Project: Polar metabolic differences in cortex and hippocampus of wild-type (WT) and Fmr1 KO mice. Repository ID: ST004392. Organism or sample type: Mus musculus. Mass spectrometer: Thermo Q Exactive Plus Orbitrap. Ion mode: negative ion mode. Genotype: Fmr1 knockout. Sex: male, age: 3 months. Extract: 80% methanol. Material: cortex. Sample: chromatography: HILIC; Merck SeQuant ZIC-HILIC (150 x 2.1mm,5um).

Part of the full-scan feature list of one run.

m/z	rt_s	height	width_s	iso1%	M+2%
225.055	419	1.5e5	26	10	9
242.041	419	8.0e4	19	13	-
218.022	419	7.7e4	20	-	-
278.088	419	7.3e4	20	-	-
300.040	419	7.1e4	31	-	-
355.033	419	6.8e4	13	-	-
429.152	419	6.0e4	45	-	-
213.186	419	5.8e4	145	-	-
105.045	419	5.4e4	14	-	-
443.190	419	4.4e4	17	-	-
107.043	419	4.0e4	17	-	-
180.058	419	4.0e4	9	-	-
92.024	419	3.9e4	10	-	-
372.226	419	3.9e4	19	-	-
187.061	419	3.1e4	35	-	-
245.151	419	3.0e4	14	-	-
267.074	419	2.1e5	3	-	-
88.039	420	2.5e5	33	-	-
254.015	420	2.4e5	37	-	-
175.024	420	8.6e4	56	-	-
236.005	420	6.6e4	33	-	-
157.051	420	5.7e4	22	-	-
404.058	420	3.2e4	23	-	-
126.091	420	3.0e4	19	-	-
392.168	420	4.5e4	29	18	-
196.028	421	2.3e5	33	-	-
354.083	421	1.6e5	16	21	-
399.097	421	1.4e5	13	21	10
166.017	421	1.3e5	32	-	-
163.039	421	1.3e5	19	-	-
391.155	421	1.2e5	16	12	-
302.056	421	9.5e4	17	20	-
405.105	421	9.2e4	13	20	-
119.049	421	6.6e4	19	-	-
336.899	421	5.5e4	22	-	-
228.099	421	4.9e4	20	-	-
367.118	421	4.2e4	26	-	-
255.035	421	4.0e4	16	-	-
356.028	421	3.2e4	14	-	-
332.016	421	3.0e4	12	-	-
169.085	421	3.0e4	24	-	-
121.028	423	3.0e5	14	-	-
149.045	423	1.6e5	19	-	-
401.157	423	1.4e5	18	21	-
333.013	423	9.1e4	12	9	-
138.022	423	7.8e4	16	-	-
216.099	423	7.6e4	23	-	-
372.094	423	7.5e4	16	-	-
544.229	423	7.0e4	10	28	-
326.063	423	4.4e4	16	-	-
446.098	423	3.8e4	16	13	-
186.114	423	3.2e4	111	-	-
341.172	423	3.0e5	14	17	4
265.074	423	5.0e4	11	-	-
371.110	423	3.1e4	14	-	-
128.034	424	3.1e5	30	7	-
107.035	424	2.3e5	9	-	-
348.087	424	2.1e5	20	22	6
129.091	424	1.5e5	45	-	-
83.024	424	1.2e5	6	-	-
145.051	424	1.1e5	7	-	-
403.556	424	1.0e5	27	-	-
351.074	424	8.7e4	14	19	-
304.081	424	7.6e4	13	-	-
148.051	424	6.2e4	7	-	-
92.024	424	5.2e4	4	-	-
82.040	424	4.8e4	10	-	-
136.051	424	4.8e4	6	-	-
228.000	424	4.2e4	9	-	-
332.136	424	3.4e4	11	30	-
422.179	425	3.6e4	24	22	-
159.077	426	1.9e5	16	-	-
132.056	426	1.6e5	27	-	-
283.069	426	1.5e5	18	10	-
121.051	426	8.3e4	7	-	-
91.029	426	7.9e4	14	-	-
77.968	426	7.1e4	128	-	-
131.035	426	6.2e4	9	-	-
118.040	426	6.2e4	13	-	-
277.087	426	5.5e4	18	-	-
134.035	426	5.3e4	6	-	-
144.001	426	5.3e4	29	-	-
133.051	426	5.3e4	6	-	-
311.116	426	5.2e4	11	-	-
150.066	426	4.5e4	6	-	-
175.061	426	4.5e4	27	-	-
186.078	426	3.3e4	6	-	-
245.114	427	2.0e5	34	15	-
378.105	427	1.1e5	20	18	-
141.066	427	7.9e4	16	-	-
246.110	427	5.7e4	22	-	-
502.278	427	3.2e4	11	21	-
131.045	427	3.2e4	23	-	-
363.154	427	4.8e4	17	-	-
175.072	429	2.9e5	23	-	-
111.019	429	2.0e5	9	-	-
189.040	429	1.6e5	20	-	-
124.006	429	4.4e4	47	-	-
99.044	429	3.4e4	24	-	-
146.045	429	3.2e4	14	-	-
182.996	430	2.1e5	36	-	-
205.083	430	1.9e5	22	-	-
241.094	430	5.7e4	20	-	-
144.066	430	4.4e4	24	-	-
294.088	430	3.6e4	13	-	-
223.101	430	3.4e4	13	-	-
199.097	430	3.1e4	65	-	-
244.130	430	7.7e4	16	-	-
121.028	431	2.8e5	7	9	-
206.030	431	2.8e5	86	-	-
75.007	431	1.6e5	11	-	-
196.074	431	7.0e4	42	-	-
160.097	431	6.4e4	22	-	-
137.060	431	3.8e4	33	-	-
189.131	431	3.8e4	145	-	-
130.013	431	3.0e4	13	-	-
295.084	432	1.3e5	13	-	-
272.173	432	2.9e4	20	-	-
128.034	433	2.4e5	7	-	-
96.968	433	7.8e4	81	-	-
262.130	433	7.2e4	11	9	-
225.038	433	7.0e4	11	-	-
167.012	433	6.6e4	20	-	-
141.016	433	5.7e4	20	-	-
132.066	433	4.2e4	22	-	-
135.023	433	4.0e4	7	-	-
131.082	433	3.2e4	14	-	-
73.028	434	1.6e5	22	-	-
158.118	434	1.0e5	22	-	-
240.051	434	8.1e4	20	15	-
356.120	434	7.4e4	15	10	-
347.110	434	6.5e4	13	10	-
171.077	434	5.3e4	17	-	-
181.047	434	3.1e4	6	-	-
222.098	435	3.0e5	20	-	-
132.029	436	8.0e4	16	-	-
144.102	436	7.6e4	23	-	-
75.007	437	2.7e5	6	-	-
162.957	437	4.7e4	143	-	-
148.043	437	2.9e4	10	-	-
135.034	439	1.0e5	17	-	-
165.018	439	7.5e4	91	-	-
195.074	439	5.8e4	16	-	-
733.186	439	5.1e4	13	-	-
387.164	439	2.9e4	26	-	-
134.046	440	2.2e5	7	-	-
115.039	440	6.8e4	228	-	-
164.038	440	6.7e4	20	-	-
193.071	440	5.4e4	22	-	-
309.047	440	4.0e4	11	-	-
755.168	440	3.4e4	19	-	-
78.958	442	2.0e5	7	-	-
144.029	442	4.7e4	26	-	-
124.039	442	3.9e4	53	-	-
126.091	442	3.0e4	32	-	-
279.053	442	1.8e5	14	10	-
117.018	443	2.5e5	11	-	-
121.040	443	2.1e5	11	-	-
305.082	443	9.3e4	19	-	-
238.007	443	8.1e4	17	-	-
353.090	443	4.0e4	11	-	-
81.044	443	3.7e4	29	-	-
71.012	444	1.2e5	14	-	-
288.056	444	1.0e5	18	22	-
334.992	444	8.1e4	18	-	-
83.024	444	7.7e4	13	-	-
145.051	444	6.8e4	16	-	-
213.078	444	5.9e4	105	-	-
120.056	444	5.3e4	23	-	-
335.043	444	5.2e4	16	10	-
105.045	444	4.8e4	6	-	-
150.066	444	3.8e4	10	-	-
333.996	444	2.9e4	16	-	-
278.057	445	4.2e4	12	-	-
470.226	445	3.3e4	32	35	-
116.071	446	3.4e5	74	-	-
285.537	446	1.6e5	22	31	-
243.062	446	6.1e4	17	-	-
322.083	446	5.6e4	12	-	-
93.016	446	4.0e4	50	-	-
323.079	446	2.0e5	14	12	-
316.981	446	1.4e5	20	-	-
239.004	447	2.9e5	17	-	-
361.007	447	4.0e4	20	-	-
135.044	447	3.8e4	26	-	-
394.958	447	3.8e4	17	35	-
166.065	447	3.0e4	53	-	-
437.026	448	1.4e5	23	16	4
273.029	448	3.1e4	10	-	-
594.063	449	2.2e5	18	18	-
87.007	449	2.1e5	12	-	-
129.091	449	1.6e5	16	-	-
89.027	449	5.1e4	12	-	-
616.045	449	4.9e4	16	23	-
315.985	449	3.8e4	15	-	-
194.939	449	3.0e4	23	-	-
610.036	449	3.3e4	19	26	-
305.045	450	1.3e5	22	15	-
245.056	450	5.5e4	15	-	-
426.995	450	4.6e4	11	-	-
116.927	450	4.1e4	19	-	-
345.023	450	3.4e4	13	-	-
173.118	450	3.3e4	55	-	-
289.007	450	3.2e4	13	-	-
202.083	450	3.1e4	29	-	-
84.008	450	3.1e4	6	-	-
90.970	452	1.0e5	97	-	-
265.148	452	1.0e5	23	-	-
267.025	452	9.3e4	16	-	-
74.992	452	5.0e4	89	-	-
403.029	452	4.7e4	12	-	-
194.905	452	3.6e4	17	-	-
491.094	452	4.0e4	10	-	-
152.995	453	2.1e5	16	-	-
413.072	453	1.1e5	10	12	-
435.055	453	1.0e5	13	-	-
161.008	453	8.8e4	35	-	-
113.023	453	4.9e4	63	-	-
496.987	453	3.2e4	15	22	-
294.993	455	6.6e4	37	-	-
437.071	455	5.3e4	13	-	-
122.966	455	3.4e4	23	-	-
564.086	455	3.0e4	12	-	-
189.003	456	3.4e5	30	-	-
354.956	456	8.3e4	19	11	-
445.052	456	3.7e4	12	-	-
420.992	456	3.1e4	12	-	-
99.008	457	2.4e5	72	-	-
276.979	457	2.4e5	14	-	-
399.010	457	7.4e4	12	-	-
154.017	457	6.4e4	13	-	-
133.013	457	4.2e4	22	-	-
536.139	457	4.1e4	11	-	-
358.126	457	3.9e4	27	-	-
391.029	458	1.5e5	13	13	-
320.092	458	1.0e5	22	-	-
372.971	458	5.9e4	25	-	-
147.029	459	3.2e5	59	-	-
239.115	459	3.1e5	16	11	-
307.067	459	2.4e5	14	17	-
123.044	459	2.3e5	52	-	-
253.093	459	2.2e5	16	-	-
252.066	459	2.1e5	21	7	-
376.136	459	1.3e5	17	16	-
373.018	459	9.8e4	13	-	-
211.039	459	9.6e4	22	-	-
258.968	459	9.5e4	16	-	-
363.023	459	8.2e4	13	-	-
389.013	459	5.6e4	17	-	-
174.946	459	4.3e4	20	-	-
138.019	459	4.2e4	137	-	-
163.024	459	3.3e4	12	-	-
226.039	459	3.1e4	14	-	-
238.050	459	3.0e4	29	-	-
190.007	459	2.9e4	14	-	-
203.053	460	5.8e4	13	-	-
232.094	460	4.4e4	25	-	-
200.004	460	3.9e4	17	-	-
105.018	460	3.2e4	9	-	-
325.095	461	1.6e5	13	17	-
80.964	462	1.2e5	27	-	-
554.150	462	1.2e5	14	20	-
299.038	462	6.6e4	17	-	-
102.018	462	4.9e4	89	-	-
321.049	462	5.7e4	21	13	-
324.099	462	3.9e4	14	-	-
114.055	463	1.3e5	87	-	-
361.091	463	9.2e4	23	14	-
490.098	463	6.0e4	10	-	-
400.080	463	3.9e4	15	-	-
215.032	463	3.3e4	14	-	-
686.101	464	2.0e5	16	24	-
371.137	464	1.0e5	17	18	-
509.112	464	3.4e4	14	-	-
107.035	465	3.2e5	4	-	-
89.020	465	6.5e4	27	-	-
123.055	465	5.3e4	10	-	-
490.050	465	4.9e4	16	-	-
217.083	465	4.6e4	19	-	-
788.091	465	3.6e4	14	-	-
263.041	465	3.2e4	16	-	-
255.822	465	7.2e4	7	-	-
257.819	465	6.8e4	9	-	-
327.087	465	5.1e4	20	-	-
330.081	465	3.9e4	13	-	-
480.100	465	3.2e4	15	-	-
508.108	466	2.0e5	13	-	-
230.067	466	1.5e5	19	-	-
381.085	466	1.0e5	18	-	-
136.862	466	4.9e4	29	-	-
362.083	466	3.9e4	15	-	-
124.039	466	3.8e4	23	-	-
369.121	466	3.7e4	16	-	-
192.988	466	3.4e4	13	-	-
364.119	466	3.1e4	20	-	-
289.070	466	3.0e4	7	-	-
482.116	466	3.4e4	15	21	-
179.055	468	2.3e5	23	-	-
110.975	468	9.0e4	19	-	-
171.077	468	6.8e4	16	-	-
153.091	468	4.8e4	137	-	-
259.816	468	3.5e4	6	-	-
93.016	468	3.2e4	7	-	-
344.110	468	3.0e4	16	-	-
355.106	468	1.0e5	10	21	-
486.221	468	7.2e4	19	-	-
368.054	468	3.1e4	11	-	-
73.792	469	2.2e5	19	-	-
208.934	469	8.7e4	16	-	-
259.094	469	6.9e4	20	-	-
73.791	469	6.1e4	19	-	-
396.095	469	5.1e4	15	-	-
73.904	469	4.2e4	17	-	-
402.071	469	3.2e4	10	-	-
264.055	469	5.8e4	13	-	-
399.095	469	4.1e4	16	-	-
354.109	469	3.0e4	10	-	-
634.291	469	2.9e4	14	-	-
500.126	470	1.9e5	14	-	-
498.111	470	1.7e5	13	-	-
420.082	470	1.7e5	9	15	-
132.056	470	1.6e5	7	-	-
497.168	470	1.2e5	13	-	-
370.015	470	5.9e4	10	-	-
599.195	470	5.9e4	10	35	-
518.137	470	5.1e4	13	-	-
529.063	470	5.0e4	22	-	-
89.026	470	4.7e4	7	-	-
210.931	470	4.0e4	10	-	-
172.072	470	3.8e4	14	-	-
366.057	471	1.1e5	9	-	-
482.133	471	3.7e4	9	-	-
639.188	471	3.1e4	10	-	-
123.044	472	3.2e5	14	-	-
326.065	472	1.5e5	11	17	45
245.078	472	1.4e5	13	-	-
90.008	472	1.4e5	70	-	-
285.046	472	1.1e5	12	-	-
136.891	472	5.1e4	19	-	-
170.832	472	4.7e4	17	-	-
227.006	472	4.6e4	10	-	-
921.222	472	4.6e4	11	-	-
246.098	472	3.9e4	20	-	-
411.076	472	3.4e4	10	-	-
110.024	472	3.0e4	13	-	-
625.191	472	2.2e5	11	-	-
664.177	472	4.6e4	19	-	-
566.205	472	4.5e4	13	-	-
501.130	472	4.4e4	16	-	-
556.170	473	2.4e5	13	23	-
132.867	473	1.8e5	30	-	-
83.013	473	1.8e5	33	-	-
412.072	473	1.5e5	11	-	-
288.120	473	1.2e5	20	16	-
92.927	473	7.5e4	20	-	-
315.023	473	5.4e4	11	-	-
624.195	473	5.3e4	11	-	-
334.095	473	4.8e4	10	-	-
372.012	473	4.7e4	10	-	-
211.986	473	3.6e4	7	-	-
247.040	473	3.5e4	16	-	-
190.050	473	3.2e4	11	-	-
262.996	473	3.2e4	6	-	-
429.142	474	1.5e5	11	15	-
428.146	474	3.8e4	14	-	-
413.111	474	3.2e4	14	-	-
274.177	474	3.2e4	13	-	-
71.012	475	3.2e5	13	-	-
112.987	475	3.1e5	19	-	-
96.968	475	2.9e5	4	-	-
117.018	475	2.8e5	69	-	-
80.915	475	2.8e5	21	-	-
388.025	475	2.6e5	10	12	106
78.918	475	2.4e5	20	-	-
119.034	475	1.9e5	14	-	-
565.202	475	1.7e5	12	-	-
134.894	475	1.4e5	20	-	-
209.030	475	8.8e4	36	-	-
149.044	475	8.4e4	14	-	-
248.071	475	7.4e4	12	-	-
94.924	475	5.7e4	16	-	-
137.060	475	4.8e4	11	-	-
467.056	475	4.8e4	27	-	-
126.055	475	4.6e4	16	-	-
77.025	475	4.1e4	13	-	-
260.998	475	3.6e4	5	-	-
396.046	475	3.5e4	9	-	-
199.133	475	3.0e4	7	-	-
332.057	475	1.5e5	23	26	-
253.131	475	1.3e5	15	-	-
261.055	475	6.6e4	13	-	-
228.009	476	3.2e5	26	-	-
319.004	476	1.4e5	11	-	-
98.060	476	1.1e5	13	-	-
383.551	476	7.1e4	30	-	-
555.173	476	6.6e4	10	-	-
100.039	476	4.8e4	14	-	-
146.017	476	3.9e4	9	-	-
81.563	476	3.1e4	6	-	-
281.081	476	1.4e5	13	-	-
